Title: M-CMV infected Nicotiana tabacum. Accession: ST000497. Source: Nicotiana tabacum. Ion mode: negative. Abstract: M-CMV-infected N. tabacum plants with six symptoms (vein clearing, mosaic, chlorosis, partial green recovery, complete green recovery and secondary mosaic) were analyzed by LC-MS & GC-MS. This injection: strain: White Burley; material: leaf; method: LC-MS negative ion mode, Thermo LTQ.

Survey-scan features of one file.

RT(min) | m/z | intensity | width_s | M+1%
2.85 | 247.1 | 1.7e3 | 3 | -
2.85 | 206.3 | 1.5e3 | 4 | -
2.85 | 395.1 | 1.2e3 | 3 | -
2.85 | 442.1 | 1.1e3 | 4 | -
2.85 | 266.9 | 8.3e2 | 10 | -
2.86 | 472.9 | 2.9e3 | 4 | -
2.86 | 263.1 | 2.3e3 | 2 | -
2.86 | 373.2 | 2.1e3 | 3 | -
2.86 | 303.1 | 1.4e3 | 2 | -
2.86 | 479.3 | 6.7e2 | 6 | 45
2.86 | 304.2 | 6.1e2 | 2 | -
2.87 | 96.3 | 2.6e3 | 5 | -
2.87 | 273.0 | 1.3e3 | 4 | -
2.87 | 295.2 | 9.5e2 | 5 | -
2.87 | 413.2 | 8.9e2 | 4 | -
2.87 | 430.6 | 6.8e2 | 7 | -
2.87 | 649.1 | 5.9e2 | 5 | -
2.88 | 435.3 | 1.1e3 | 3 | -
2.89 | 431.3 | 4.6e3 | 2 | 20
2.89 | 82.4 | 6.8e2 | 5 | -
2.89 | 405.2 | 6.1e2 | 4 | -
2.89 | 709.5 | 5.3e2 | 4 | -
2.89 | 494.3 | 5.3e2 | 6 | -
2.89 | 229.0 | 1.9e3 | 9 | -
2.89 | 299.2 | 1.1e3 | 2 | -
2.89 | 265.1 | 1.0e3 | 6 | -
2.89 | 228.2 | 8.4e2 | 2 | -
2.89 | 388.0 | 6.5e2 | 4 | -
2.90 | 205.1 | 1.8e3 | 2 | -
2.90 | 400.5 | 7.7e2 | 5 | -
2.90 | 691.1 | 6.2e2 | 2 | -
2.91 | 445.3 | 7.6e2 | 5 | -
2.91 | 429.2 | 7.5e2 | 10 | -
2.91 | 663.3 | 6.5e2 | 3 | -
2.92 | 296.0 | 2.2e3 | 2 | -
2.92 | 493.3 | 2.1e3 | 2 | -
2.92 | 415.3 | 1.9e3 | 2 | 37
2.92 | 379.2 | 1.7e3 | 4 | -
2.92 | 496.0 | 1.2e3 | 4 | -
2.92 | 482.2 | 9.7e2 | 4 | -
2.92 | 450.2 | 8.7e2 | 4 | -
2.92 | 259.2 | 7.8e2 | 2 | -
2.92 | 315.8 | 7.3e2 | 2 | -
2.92 | 498.5 | 6.8e2 | 3 | -
2.93 | 387.2 | 5.1e3 | 3 | 24
2.93 | 363.2 | 3.1e3 | 2 | 24
2.93 | 439.2 | 2.4e3 | 3 | 43
2.93 | 642.1 | 1.7e3 | 2 | 31
2.93 | 859.1 | 1.3e3 | 3 | -
2.93 | 504.0 | 1.3e3 | 3 | -
2.93 | 497.0 | 1.1e3 | 3 | -
2.93 | 578.3 | 9.1e2 | 3 | -
2.93 | 300.2 | 8.2e2 | 4 | -
2.93 | 382.2 | 6.3e2 | 8 | -
2.93 | 360.2 | 5.6e2 | 4 | -
2.93 | 236.1 | 5.2e3 | 2 | -
2.93 | 823.0 | 4.4e3 | 2 | 59
2.93 | 638.2 | 4.1e3 | 2 | 46
2.93 | 216.2 | 3.8e3 | 2 | 23
2.93 | 245.8 | 3.5e3 | 2 | -
2.93 | 843.0 | 3.2e3 | 2 | 13
2.93 | 855.0 | 3.0e3 | 3 | 59
2.93 | 385.2 | 2.8e3 | 2 | 26
2.93 | 857.1 | 2.6e3 | 2 | -
2.93 | 841.1 | 2.6e3 | 2 | 53
2.93 | 464.1 | 2.2e3 | 5 | 41
2.93 | 624.3 | 2.1e3 | 2 | -
2.93 | 839.1 | 1.8e3 | 2 | 49
2.93 | 860.2 | 1.7e3 | 2 | -
2.93 | 453.2 | 1.6e3 | 2 | 31
2.93 | 281.3 | 1.5e3 | 5 | -
2.93 | 365.3 | 1.3e3 | 4 | -
2.93 | 238.1 | 1.3e3 | 2 | -
2.93 | 329.8 | 1.0e3 | 4 | -
2.93 | 343.6 | 7.2e2 | 2 | -
2.93 | 851.7 | 6.4e2 | 4 | -
2.93 | 644.2 | 6.0e2 | 2 | -
2.93 | 455.2 | 5.9e2 | 8 | -
2.93 | 328.4 | 5.4e2 | 6 | -
2.94 | 284.1 | 4.7e3 | 3 | 31
2.94 | 622.1 | 3.7e3 | 3 | 50
2.94 | 378.1 | 2.5e3 | 2 | -
2.94 | 347.2 | 2.0e3 | 3 | 24
2.94 | 640.1 | 1.9e3 | 2 | 64
2.94 | 215.1 | 1.6e3 | 3 | -
2.94 | 313.2 | 1.4e3 | 3 | -
2.94 | 306.2 | 9.0e2 | 3 | -
2.94 | 362.2 | 8.6e2 | 7 | -
2.94 | 380.2 | 8.1e2 | 3 | -
2.94 | 298.1 | 7.8e2 | 3 | -
2.94 | 693.3 | 7.7e2 | 1 | -
2.94 | 384.3 | 7.6e2 | 3 | -
2.94 | 516.7 | 6.8e2 | 3 | -
2.94 | 361.3 | 6.8e2 | 11 | -
2.94 | 652.5 | 6.7e2 | 5 | -
2.94 | 260.1 | 6.3e2 | 9 | -
2.94 | 456.2 | 5.6e2 | 4 | -
2.95 | 531.4 | 2.9e3 | 3 | 30
2.95 | 257.2 | 1.6e3 | 2 | -
2.95 | 305.2 | 1.5e3 | 4 | -
